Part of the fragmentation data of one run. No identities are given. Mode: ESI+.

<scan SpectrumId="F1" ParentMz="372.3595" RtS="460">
<peak_mz>141.120 156.087 158.077 159.121 184.065 185.043 202.058 203.011 204.034 293.144 309.163 354.216 355.107 355.756 356.078</peak_mz>
<intensity>0.08 0.19 0.19 0.04 0.14 0.11 0.98 0.64 0.11 0.07 0.05 0.04 1.00 0.05 0.18</intensity>
</scan>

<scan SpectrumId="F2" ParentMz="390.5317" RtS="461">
<peak_mz>202.067 203.059 355.153 356.196 372.145 373.159</peak_mz>
<intensity>0.17 0.04 0.18 0.05 1.00 0.22</intensity>
</scan>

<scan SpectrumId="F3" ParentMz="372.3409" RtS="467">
<peak_mz>137.119 156.036 158.071 159.094 181.118 184.097 185.036 202.049 203.028 204.119 213.117 231.007 240.064 293.075 309.131 327.222 337.178 353.189 354.235 354.735 355.113 356.056</peak_mz>
<intensity>0.09 0.21 0.14 0.03 0.06 0.07 0.11 1.00 0.53 0.03 0.06 0.08 0.03 0.06 0.05 0.07 0.05 0.09 0.06 0.11 0.94 0.08</intensity>
</scan>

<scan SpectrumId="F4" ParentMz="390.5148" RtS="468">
<peak_mz>202.007 319.211 328.308 333.148 355.074 371.236 372.167 373.158</peak_mz>
<intensity>0.14 0.05 0.03 0.04 0.13 0.16 1.00 0.24</intensity>
</scan>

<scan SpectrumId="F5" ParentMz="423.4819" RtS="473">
<peak_mz>243.091 249.180 265.184 267.156 279.202 281.209 283.213 295.182 307.167 317.164 325.202 335.137 348.075 349.228 353.168 387.277 393.332 395.247 404.191 405.250 406.283 407.114</peak_mz>
<intensity>0.25 0.14 0.14 0.18 0.17 0.18 0.24 0.10 0.18 0.11 0.11 0.12 0.13 0.13 0.13 0.24 0.16 0.16 0.23 1.00 0.23 0.11</intensity>
</scan>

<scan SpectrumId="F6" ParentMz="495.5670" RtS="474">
<peak_mz>317.153 318.107 329.137 351.124 371.197 386.245 387.226 388.230 411.181 425.217 437.286 447.236 449.056 451.180 465.283 466.289 467.238 474.205 476.336 477.275 478.211 479.224</peak_mz>
<intensity>0.18 0.05 0.07 0.05 0.06 0.05 1.00 0.12 0.05 0.12 0.09 0.06 0.05 0.07 0.07 0.09 0.07 0.05 0.17 0.20 0.16 0.33</intensity>
</scan>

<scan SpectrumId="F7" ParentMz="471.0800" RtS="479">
<peak_mz>215.147 241.014 275.130 281.130 295.132 311.090 323.164 329.091 343.082 355.164 369.158 393.116 399.223 401.133 413.138 417.218 435.222 436.195 451.236 452.279 453.239 454.249</peak_mz>
<intensity>0.08 0.08 0.08 0.09 0.08 0.07 0.07 0.08 0.06 0.07 0.09 0.11 0.07 0.13 0.07 0.08 0.38 0.08 0.14 0.13 1.00 0.21</intensity>
</scan>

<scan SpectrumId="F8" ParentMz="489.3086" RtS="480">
<peak_mz>147.079 159.124 173.073 215.085 251.088 271.148 313.192 345.167 357.105 401.084 417.231 419.048 419.255 427.224 433.149 435.184 452.205 453.226 454.139 470.191 471.204 472.225</peak_mz>
<intensity>0.07 0.06 0.06 0.09 0.12 0.08 0.07 0.10 0.06 0.09 0.05 0.09 0.10 0.07 0.07 0.14 0.06 0.39 0.06 0.08 1.00 0.36</intensity>
</scan>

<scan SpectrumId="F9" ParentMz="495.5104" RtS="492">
<peak_mz>309.047 337.136 339.110 351.232 369.158 370.167 371.162 387.165 388.196 405.162 407.283 437.065 439.186 447.269 449.219 467.253 476.226 477.194 478.211 479.222</peak_mz>
<intensity>0.03 0.06 0.05 0.04 0.33 0.09 0.04 1.00 0.20 0.03 0.06 0.05 0.03 0.09 0.05 0.06 0.10 0.23 0.10 0.16</intensity>
</scan>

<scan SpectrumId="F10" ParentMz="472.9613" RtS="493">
<peak_mz>301.237 313.153 329.236 331.061 341.143 345.079 347.182 348.194 393.188 401.143 407.284 417.242 419.201 425.260 435.264 436.261 437.239 439.245 453.235 454.212 455.247 456.281</peak_mz>
<intensity>0.09 0.08 0.09 0.07 0.08 0.10 0.69 0.07 0.07 0.07 0.12 0.07 0.08 0.12 0.30 0.14 0.31 0.07 1.00 0.53 0.66 0.26</intensity>
</scan>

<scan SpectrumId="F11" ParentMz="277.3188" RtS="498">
<peak_mz>119.089 121.140 133.144 135.121 147.117 149.138 161.144 163.125 171.134 175.124 177.143 185.168 189.121 193.088 207.122 217.177 221.133 231.178 241.156 242.183 259.163 260.147</peak_mz>
<intensity>0.11 0.19 0.15 0.20 0.17 0.18 0.17 0.19 0.20 0.32 0.11 0.12 0.22 0.19 0.39 0.57 0.32 0.26 0.80 0.13 1.00 0.16</intensity>
</scan>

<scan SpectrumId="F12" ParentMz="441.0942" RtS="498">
<peak_mz>139.128 263.158 265.151 267.138 281.141 283.177 285.142 291.131 295.236 311.141 353.218 377.198 393.209 395.211 403.220 404.228 405.241 406.191 421.223 422.183 423.247 424.265</peak_mz>
<intensity>0.09 0.13 0.12 0.17 0.10 0.15 0.15 0.10 0.16 0.11 0.14 0.09 0.11 0.11 0.15 0.12 0.43 0.16 0.87 0.19 1.00 0.31</intensity>
</scan>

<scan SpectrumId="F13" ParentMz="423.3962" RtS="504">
<peak_mz>217.206 223.023 241.044 243.129 277.991 281.094 282.930 295.154 296.070 325.182 335.142 347.210 350.211 351.048 369.195 378.209 381.022 393.265 404.179 405.241 406.278 407.314</peak_mz>
<intensity>0.27 0.29 0.24 0.52 0.31 0.39 0.22 1.00 0.26 0.29 0.18 0.30 0.20 1.00 0.69 0.18 0.24 0.28 0.52 0.63 0.19 0.43</intensity>
</scan>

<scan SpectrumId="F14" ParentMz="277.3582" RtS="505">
<peak_mz>121.103 135.043 145.095 147.048 149.144 159.103 161.153 163.121 171.063 175.173 177.078 187.048 189.057 193.069 203.059 207.107 217.202 221.118 231.161 241.173 259.170 260.220</peak_mz>
<intensity>0.20 0.23 0.15 0.20 0.30 0.18 0.18 0.17 0.24 0.23 0.18 0.21 0.24 0.19 0.17 0.37 0.45 0.30 0.51 0.55 1.00 0.15</intensity>
</scan>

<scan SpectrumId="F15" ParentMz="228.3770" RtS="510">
<peak_mz>182.892 184.991</peak_mz>
<intensity>0.18 1.00</intensity>
</scan>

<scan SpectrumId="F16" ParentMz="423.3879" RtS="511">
<peak_mz>229.116 243.092 249.172 265.140 266.140 267.185 279.196 281.177 283.108 305.080 323.181 335.193 351.172 377.265 385.224 387.228 393.269 395.273 403.192 404.228 405.242 406.253</peak_mz>
<intensity>0.09 0.22 0.13 0.25 0.10 0.21 0.11 0.24 0.11 0.10 0.11 0.10 0.15 0.12 0.14 0.13 0.14 0.21 0.64 0.30 1.00 0.23</intensity>
</scan>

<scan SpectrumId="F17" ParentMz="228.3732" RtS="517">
<peak_mz>155.084 166.991 181.209 183.059 197.960 208.139 209.001 226.772</peak_mz>
<intensity>0.08 0.07 0.05 1.00 0.06 0.13 0.13 0.06</intensity>
</scan>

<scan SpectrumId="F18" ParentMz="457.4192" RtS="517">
<peak_mz>161.100 245.171 281.128 299.147 313.169 339.171 341.239 351.231 383.180 391.288 393.262 395.244 403.273 409.236 410.244 421.268 422.241 437.233 438.241 439.228 440.219 441.259</peak_mz>
<intensity>0.06 0.06 0.08 0.06 0.13 0.06 0.06 0.07 0.09 0.17 0.20 0.05 0.16 1.00 0.21 0.47 0.12 0.23 0.23 0.89 0.18 0.06</intensity>
</scan>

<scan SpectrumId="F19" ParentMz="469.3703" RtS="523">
<peak_mz>175.101 305.138 337.240 349.164 399.145 406.109 407.233 409.245 411.253 413.266 423.145 424.085 425.258 433.209 435.238 440.208 449.276 450.134 450.310 451.234 452.220 453.237</peak_mz>
<intensity>0.14 0.17 0.14 0.12 0.17 0.17 0.60 0.18 0.12 0.12 0.17 0.15 0.13 0.26 0.12 0.15 0.23 0.27 0.11 1.00 0.54 0.34</intensity>
</scan>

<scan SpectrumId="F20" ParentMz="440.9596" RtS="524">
<peak_mz>185.097 249.153 251.164 267.157 268.103 269.180 281.141 307.194 311.186 325.169 327.197 351.209 363.324 381.189 391.188 403.212 405.217 409.273 410.226 421.222 422.230 423.246</peak_mz>
<intensity>0.15 0.24 0.17 0.87 0.16 0.35 0.22 0.19 0.16 0.15 0.25 0.16 0.18 0.23 0.17 0.16 0.29 0.42 0.15 1.00 0.25 0.78</intensity>
</scan>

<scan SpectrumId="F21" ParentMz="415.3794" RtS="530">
<peak_mz>115.046 117.153 119.113 120.065 126.966 133.060 151.075 247.013 259.039 277.116 279.058 280.142 294.210 295.056 295.974 371.231 397.191 398.076</peak_mz>
<intensity>0.03 0.04 1.00 0.07 0.06 0.20 0.03 0.07 0.03 0.17 0.07 0.05 0.03 0.40 0.04 0.03 0.21 0.04</intensity>
</scan>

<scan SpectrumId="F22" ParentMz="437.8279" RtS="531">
<peak_mz>179.059 187.118 211.078 223.046 225.038 249.081 251.098 262.072 263.147 265.071 267.183 297.158 303.071 304.119 339.188 391.241 393.262 401.218 409.204 419.211 420.222 421.231</peak_mz>
<intensity>0.17 0.21 0.19 0.15 0.15 0.17 0.20 0.17 0.22 0.19 0.36 0.15 0.89 0.22 0.21 0.25 0.34 0.18 0.17 1.00 0.24 0.96</intensity>
</scan>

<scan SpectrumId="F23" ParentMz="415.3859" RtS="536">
<peak_mz>117.078 119.065 120.101 127.066 133.079 186.803 201.054 247.092 251.141 259.027 269.146 271.123 277.086 279.140 294.796 295.075 339.024 371.282 373.103 396.118 397.224 398.316</peak_mz>
<intensity>0.07 1.00 0.07 0.11 0.21 0.06 0.07 0.09 0.06 0.17 0.04 0.04 0.14 0.11 0.05 0.29 0.05 0.04 0.08 0.14 0.28 0.07</intensity>
</scan>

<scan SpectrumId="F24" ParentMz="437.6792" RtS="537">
<peak_mz>225.075 249.231 266.189 267.153 281.170 283.119 295.122 303.175 307.135 345.199 363.160 375.214 391.274 392.236 393.208 401.204 403.236 409.237 418.237 419.230 420.240 421.230</peak_mz>
<intensity>0.11 0.10 0.10 0.18 0.17 0.33 0.14 0.20 0.15 0.12 0.23 0.13 0.41 0.21 0.14 0.21 0.18 0.18 0.33 1.00 0.22 0.98</intensity>
</scan>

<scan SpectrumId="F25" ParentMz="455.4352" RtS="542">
<peak_mz>155.063 181.087 199.088 213.123 225.126 239.165 240.259 249.121 277.122 287.142 295.173 305.093 323.173 341.167 342.137 343.251 391.250 409.237 419.221 427.331 437.218 438.277</peak_mz>
<intensity>0.11 0.17 0.13 0.17 0.11 0.12 0.37 0.33 0.38 0.14 0.31 0.16 0.23 0.54 0.12 0.18 0.12 0.16 0.17 0.14 1.00 0.26</intensity>
</scan>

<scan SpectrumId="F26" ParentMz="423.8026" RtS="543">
<peak_mz>267.150 281.122 283.119 295.145 307.117 309.141 311.210 323.163 325.146 335.153 337.237 353.230 365.199 386.351 387.278 388.184 393.328 395.258 404.239 405.225 406.222 407.272</peak_mz>
<intensity>0.16 0.10 0.11 0.11 0.11 0.06 0.10 0.08 0.06 0.07 0.05 0.06 0.07 1.00 0.26 0.06 0.06 0.07 0.10 0.71 0.18 0.10</intensity>
</scan>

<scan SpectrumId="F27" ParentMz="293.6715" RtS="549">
<peak_mz>105.111 107.096 109.110 119.071 137.059 138.012 147.109 155.067 159.114 163.130 165.100 166.128 173.097 183.103 187.063 191.099 215.159 229.132 239.142 257.154 275.177 276.163</peak_mz>
<intensity>0.05 0.05 0.24 0.06 0.83 0.07 0.12 0.05 0.06 0.09 0.48 0.07 0.11 0.05 0.07 0.08 0.08 0.09 0.16 0.18 1.00 0.16</intensity>
</scan>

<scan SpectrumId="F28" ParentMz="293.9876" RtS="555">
<peak_mz>109.070 111.012 122.997 137.043 147.071 149.186 157.019 159.014 163.103 165.054 166.099 173.054 175.054 177.067 187.050 197.112 201.147 257.165 259.104 275.189 276.212 277.152</peak_mz>
<intensity>0.22 0.14 0.11 0.77 0.17 0.13 0.10 0.07 0.19 0.46 0.08 0.13 0.09 0.09 0.12 0.10 0.10 0.25 0.11 1.00 0.14 0.41</intensity>
</scan>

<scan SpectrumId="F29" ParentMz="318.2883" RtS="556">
<peak_mz>120.115 123.145 158.976 163.085 184.079 243.268 254.187 263.109 264.252 265.237 270.280 272.300 280.212 281.134 282.276 282.846 283.215 289.106 298.283 299.133 300.211 301.133</peak_mz>
<intensity>0.09 0.04 0.03 0.04 0.04 0.05 0.04 0.04 0.07 0.16 0.10 0.06 0.07 0.04 0.65 0.03 0.08 0.06 0.09 0.30 1.00 0.08</intensity>
</scan>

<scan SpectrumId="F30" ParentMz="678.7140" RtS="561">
<peak_mz>348.074 349.177 350.233 351.189 352.090 353.144 365.110 366.027 367.163 368.159 524.165 537.099 567.183 641.248 643.310 645.289 646.328 647.181 659.269 660.294 661.263 676.376</peak_mz>
<intensity>0.09 0.72 0.83 1.00 0.20 0.16 0.12 0.12 0.62 0.09 0.17 0.09 0.12 0.09 0.12 0.52 0.18 0.09 0.44 0.43 0.31 0.09</intensity>
</scan>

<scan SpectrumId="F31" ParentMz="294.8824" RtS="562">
<peak_mz>109.114 121.106 123.148 125.106 133.084 137.069 149.134 161.047 165.106 219.161 233.267 239.167 241.143 257.070 259.232 260.144 261.189 264.218 265.272 275.148 276.257 277.178</peak_mz>
<intensity>0.15 0.09 0.11 0.11 0.11 0.33 0.13 0.09 0.21 0.11 0.15 0.11 0.11 0.18 0.15 0.09 0.35 0.51 0.09 0.74 1.00 0.70</intensity>
</scan>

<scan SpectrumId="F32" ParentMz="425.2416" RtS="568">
<peak_mz>199.083 209.148 211.144 231.135 251.134 264.245 265.217 267.155 269.160 270.177 281.125 283.106 319.185 335.149 379.249 387.217 389.280 396.281 405.227 406.271 407.260 408.298</peak_mz>
<intensity>0.16 0.14 0.53 0.14 0.16 0.14 0.18 0.22 0.87 0.13 0.13 0.19 0.15 0.16 0.14 0.18 0.46 0.14 1.00 0.34 0.98 0.41</intensity>
</scan>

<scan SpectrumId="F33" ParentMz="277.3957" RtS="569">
<peak_mz>119.085 121.091 135.099 147.103 149.129 153.120 159.120 161.088 163.171 171.080 175.150 189.101 193.081 195.087 207.083 213.137 217.193 221.152 231.074 241.149 259.160 260.170</peak_mz>
<intensity>0.13 0.23 0.43 0.22 0.41 0.14 0.15 0.19 0.16 0.16 0.22 0.18 0.14 0.18 0.42 0.11 0.43 0.31 0.16 0.95 1.00 0.12</intensity>
</scan>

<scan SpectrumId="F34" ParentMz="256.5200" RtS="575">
<peak_mz>106.132 111.060 127.053 139.135 148.956 149.152 153.053 156.866 165.084 181.086 186.959 195.053 212.053 213.034 219.093 220.241 228.115 231.834 237.071 237.248 239.165 252.866</peak_mz>
<intensity>0.07 0.07 0.07 0.10 0.15 0.10 0.13 0.06 0.06 0.20 0.11 0.08 0.16 0.20 0.33 0.05 0.12 0.10 1.00 0.11 0.28 0.06</intensity>
</scan>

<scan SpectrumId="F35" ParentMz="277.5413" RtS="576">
<peak_mz>107.040 121.130 131.126 133.045 135.079 147.130 149.109 161.087 163.104 171.112 175.162 185.139 189.029 199.066 207.042 217.151 221.061 231.230 235.093 240.189 241.184 259.155</peak_mz>
<intensity>0.22 0.56 0.27 0.16 0.32 0.28 0.50 0.26 0.33 0.28 0.39 0.33 0.25 0.19 0.60 0.77 0.31 0.20 0.15 0.25 0.73 1.00</intensity>
</scan>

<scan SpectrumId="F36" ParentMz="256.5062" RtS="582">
<peak_mz>109.022 122.985 131.132 135.041 143.052 149.145 151.053 153.070 156.157 163.061 184.990 185.214 199.240 213.008 214.078 219.164 220.265 237.153 237.743 238.189 239.275 246.803</peak_mz>
<intensity>0.08 0.12 0.07 0.11 0.13 0.07 0.08 0.12 0.17 0.06 0.05 0.06 0.07 0.09 0.11 0.36 0.06 1.00 0.05 0.27 0.05 0.14</intensity>
</scan>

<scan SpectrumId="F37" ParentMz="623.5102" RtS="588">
<peak_mz>241.034 295.106 351.130 369.134 370.132 405.134 423.186 424.198 441.155 477.263 478.196 495.237 496.214 551.176 552.142 553.146 569.188 570.202</peak_mz>
<intensity>0.05 0.05 0.08 0.28 0.05 0.05 1.00 0.21 0.12 0.39 0.08 0.52 0.09 0.75 0.19 0.06 0.79 0.11</intensity>
</scan>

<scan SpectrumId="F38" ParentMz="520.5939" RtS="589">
<peak_mz>184.054 184.979 502.313 503.321</peak_mz>
<intensity>1.00 0.05 0.75 0.16</intensity>
</scan>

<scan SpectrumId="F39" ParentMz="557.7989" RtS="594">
<peak_mz>197.163 201.109 267.153 269.143 279.174 317.109 331.261 375.276 383.276 389.368 401.316 409.257 415.325 423.325 433.377 445.377 459.204 503.378 521.419 522.427 539.406 540.456</peak_mz>
<intensity>0.10 0.14 0.10 0.12 0.16 0.12 0.14 0.15 0.13 0.13 0.16 0.12 0.14 0.13 0.11 0.10 0.12 0.24 1.00 0.49 0.94 0.34</intensity>
</scan>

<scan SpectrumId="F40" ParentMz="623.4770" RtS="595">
<peak_mz>195.147 295.090 329.115 347.051 353.060 355.053 369.191 370.165 423.166 424.158 441.235 477.199 495.150 496.256 522.211 551.135 566.413 569.241 604.188 605.274 606.256 607.211</peak_mz>
<intensity>0.14 0.16 0.20 0.13 0.13 0.18 0.29 0.16 1.00 0.16 0.16 0.35 0.35 0.18 0.15 0.87 0.16 0.44 0.74 0.50 0.53 0.30</intensity>
</scan>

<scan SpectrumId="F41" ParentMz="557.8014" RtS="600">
<peak_mz>187.086 229.135 279.178 383.445 401.369 403.361 409.215 415.202 416.237 423.406 425.330 427.361 473.367 493.358 503.315 512.236 521.468 522.361 538.320 539.385 540.378 541.347</peak_mz>
<intensity>0.11 0.41 0.12 0.11 0.10 0.15 0.11 0.20 0.26 0.14 0.10 0.15 0.15 0.15 0.19 0.12 0.77 0.35 0.32 1.00 0.52 0.31</intensity>
</scan>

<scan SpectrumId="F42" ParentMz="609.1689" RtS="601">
<peak_mz>311.214 315.194 316.223 330.106 332.115 333.142 428.304 467.187 467.348 481.283 483.146 495.262 498.246 499.272 521.284 539.251 580.357 581.410 589.279 590.219 591.303 592.246</peak_mz>
<intensity>0.06 1.00 0.21 0.05 0.33 0.10 0.05 0.12 0.05 0.05 0.05 0.09 0.05 0.11 0.04 0.05 0.46 0.11 0.09 0.12 0.09 0.06</intensity>
</scan>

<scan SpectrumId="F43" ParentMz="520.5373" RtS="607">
<peak_mz>184.025 209.085 293.026 296.325 332.205 333.086 356.395 359.153 392.297 403.210 410.320 437.255 441.059 448.336 458.682 473.275 489.142 501.175 502.278 503.310 504.202 511.081</peak_mz>
<intensity>0.36 0.04 0.04 0.04 0.05 0.04 0.06 0.06 0.04 0.05 0.07 0.05 0.05 0.23 0.05 0.05 0.05 0.16 1.00 0.34 0.06 0.04</intensity>
</scan>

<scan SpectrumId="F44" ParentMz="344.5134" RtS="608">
<peak_mz>102.116 120.125 121.066 300.301 301.330</peak_mz>
<intensity>0.55 1.00 0.04 0.95 0.13</intensity>
</scan>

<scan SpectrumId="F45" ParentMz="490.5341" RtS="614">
<peak_mz>256.043 316.081 436.258 437.292 454.299 455.255 456.246 472.290 473.279 474.283</peak_mz>
<intensity>0.04 0.03 0.15 0.05 0.80 0.27 0.06 1.00 0.23 0.07</intensity>
</scan>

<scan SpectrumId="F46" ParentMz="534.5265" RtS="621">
<peak_mz>198.042 337.303 515.364 516.329 517.307</peak_mz>
<intensity>0.14 0.03 0.07 1.00 0.31</intensity>
</scan>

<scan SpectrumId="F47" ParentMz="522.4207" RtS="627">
<peak_mz>184.044 185.049 434.279 504.319 505.364 506.229</peak_mz>
<intensity>0.98 0.03 0.03 1.00 0.28 0.04</intensity>
</scan>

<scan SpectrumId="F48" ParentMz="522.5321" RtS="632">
<peak_mz>184.065 185.021 315.099 340.063 359.987 431.210 503.222 504.296 505.328 506.246 511.241</peak_mz>
<intensity>0.66 0.07 0.11 0.04 0.03 0.04 0.06 1.00 0.31 0.04 0.03</intensity>
</scan>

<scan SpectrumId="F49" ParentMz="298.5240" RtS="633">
<peak_mz>113.114 119.084 127.069 151.959 160.178 174.022 179.105 185.084 196.990 198.038 222.209 244.178 245.241 246.178 277.211 278.160 279.188 280.107 281.084</peak_mz>
<intensity>0.16 0.04 0.10 0.05 0.05 0.03 0.15 0.03 0.05 0.05 0.05 0.05 0.10 0.04 0.07 1.00 0.08 0.08 0.06</intensity>
</scan>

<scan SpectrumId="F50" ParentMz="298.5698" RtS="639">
<peak_mz>121.992 125.152 139.053 158.135 159.092 167.156 195.088 205.094 213.147 219.025 219.866 233.127 237.002 242.082 245.266 251.124 261.161 268.991 278.153 279.160 280.245 281.350</peak_mz>
<intensity>0.06 0.07 0.11 0.32 0.06 0.18 0.19 0.07 0.09 0.11 0.08 0.14 0.07 0.14 0.13 0.12 0.07 0.06 1.00 0.86 0.11 0.08</intensity>
</scan>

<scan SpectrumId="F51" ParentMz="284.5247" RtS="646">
<peak_mz>133.172 134.178 137.085 143.177 157.054 183.053 183.865 205.110 240.115 265.156 267.244</peak_mz>
<intensity>0.12 0.13 0.14 0.09 0.16 0.14 0.23 0.11 0.12 1.00 0.18</intensity>
</scan>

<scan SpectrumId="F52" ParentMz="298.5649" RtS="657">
<peak_mz>138.991 147.085 158.961 183.148 184.099 184.928 201.023 244.147 261.244 269.928 270.316 278.104 279.231 280.198</peak_mz>
<intensity>0.04 0.03 0.03 0.38 0.05 0.04 0.03 0.05 0.04 0.04 0.05 0.04 1.00 0.11</intensity>
</scan>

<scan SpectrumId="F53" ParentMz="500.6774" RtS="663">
<peak_mz>236.095 419.212 421.210 481.392 482.385 483.367 484.381 485.295</peak_mz>
<intensity>0.05 0.18 0.06 0.03 1.00 0.22 0.06 0.12</intensity>
</scan>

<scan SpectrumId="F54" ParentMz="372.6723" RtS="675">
<peak_mz>120.094 217.006 258.979 260.759 266.022 269.209 283.331 303.026 310.361 314.322 315.242 326.364 326.934 328.399 329.204 335.257 353.319 354.025 354.272 354.869 356.201 370.829</peak_mz>
<intensity>0.67 0.11 0.36 0.10 0.12 0.13 0.22 0.11 0.11 0.11 0.10 0.17 0.17 1.00 0.13 0.15 0.70 0.16 0.30 0.18 0.20 0.15</intensity>
</scan>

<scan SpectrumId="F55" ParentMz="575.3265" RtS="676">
<peak_mz>239.066 411.305 455.328 456.292 471.288 495.317 496.385 541.279</peak_mz>
<intensity>0.04 0.05 1.00 0.23 0.05 0.20 0.05 0.04</intensity>
</scan>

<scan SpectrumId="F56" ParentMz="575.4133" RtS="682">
<peak_mz>239.101 265.134 296.032 393.279 411.336 412.342 445.022 455.334 456.257 487.289 492.279 495.295 496.184 540.333 541.394 555.360 556.289 556.530 557.191 558.316 559.362 564.672</peak_mz>
<intensity>0.06 0.09 0.20 0.12 0.26 0.21 0.06 1.00 0.21 0.07 0.06 0.34 0.11 0.10 0.73 0.16 0.18 0.06 0.12 0.17 0.09 0.12</intensity>
</scan>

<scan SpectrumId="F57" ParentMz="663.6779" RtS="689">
<peak_mz>322.147 375.289 481.354 495.137 542.183 543.367 544.319 545.303 551.194 552.226 583.357 585.360 590.275 607.336 608.221 629.405 630.307 643.958 644.453 645.244 645.940 647.262</peak_mz>
<intensity>0.04 0.08 0.04 0.08 0.12 1.00 0.16 0.06 0.11 0.07 0.10 0.05 0.04 0.14 0.04 0.05 0.06 0.05 0.17 0.08 0.05 0.04</intensity>
</scan>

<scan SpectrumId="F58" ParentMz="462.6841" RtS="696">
<peak_mz>155.162 156.168 307.307 308.303 309.273 412.164 443.312 445.249</peak_mz>
<intensity>0.92 0.15 0.71 1.00 0.20 0.04 0.11 0.09</intensity>
</scan>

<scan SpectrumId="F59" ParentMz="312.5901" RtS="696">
<peak_mz>135.020 174.895 176.115 178.928 183.003 190.864 211.147 219.150 223.869 224.957 227.052 227.834 241.017 255.144 260.084 268.161 268.892 280.063 289.023 293.144 307.053 308.333</peak_mz>
<intensity>0.28 0.60 0.39 0.30 0.60 0.52 0.33 0.31 0.30 0.35 0.29 0.31 1.00 0.35 0.43 0.33 0.30 0.46 0.46 0.47 0.32 0.36</intensity>
</scan>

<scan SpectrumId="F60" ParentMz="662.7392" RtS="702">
<peak_mz>218.101 336.146 337.194 354.167 449.235 450.194 549.269 550.262 551.230</peak_mz>
<intensity>0.15 1.00 0.15 0.10 0.31 0.06 0.95 0.27 0.04</intensity>
</scan>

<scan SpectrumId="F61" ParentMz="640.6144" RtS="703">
<peak_mz>186.068 196.128 197.060 214.099 309.143 314.088 398.658 427.191 428.361 445.171 527.263 528.197 566.399 595.866 612.318 622.344</peak_mz>
<intensity>0.06 1.00 0.05 0.49 0.03 0.05 0.03 0.24 0.04 0.06 0.37 0.08 0.04 0.03 0.24 0.06</intensity>
</scan>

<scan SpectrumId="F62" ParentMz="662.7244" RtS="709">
<peak_mz>218.055 336.150 337.140 350.172 354.160 449.224 450.247 535.205 549.271 550.256 551.243 607.243 626.457 643.178 644.392 645.290</peak_mz>
<intensity>0.12 1.00 0.18 0.05 0.12 0.26 0.07 0.07 0.93 0.23 0.10 0.03 0.03 0.04 0.03 0.06</intensity>
</scan>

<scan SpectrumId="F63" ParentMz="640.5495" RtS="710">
<peak_mz>196.100 214.134 311.188 314.123 335.193 415.151 427.280 428.388 459.220 491.262 527.230 528.198 551.283 606.311 608.123 612.317 621.272 621.606 622.272 622.996 623.337 624.269</peak_mz>
<intensity>1.00 0.30 0.21 0.11 0.10 0.10 0.24 0.09 0.12 0.09 0.43 0.12 0.09 0.09 0.10 0.23 0.22 0.11 0.26 0.12 0.17 0.18</intensity>
</scan>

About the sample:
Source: Fungi
Mass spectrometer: amaZon X
Preparation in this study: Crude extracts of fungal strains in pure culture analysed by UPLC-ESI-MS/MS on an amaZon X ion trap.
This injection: material: crude extract of pure fungal culture; setting: root endosphere isolate; method: UPLC-ESI-MS/MS, amaZon X
Data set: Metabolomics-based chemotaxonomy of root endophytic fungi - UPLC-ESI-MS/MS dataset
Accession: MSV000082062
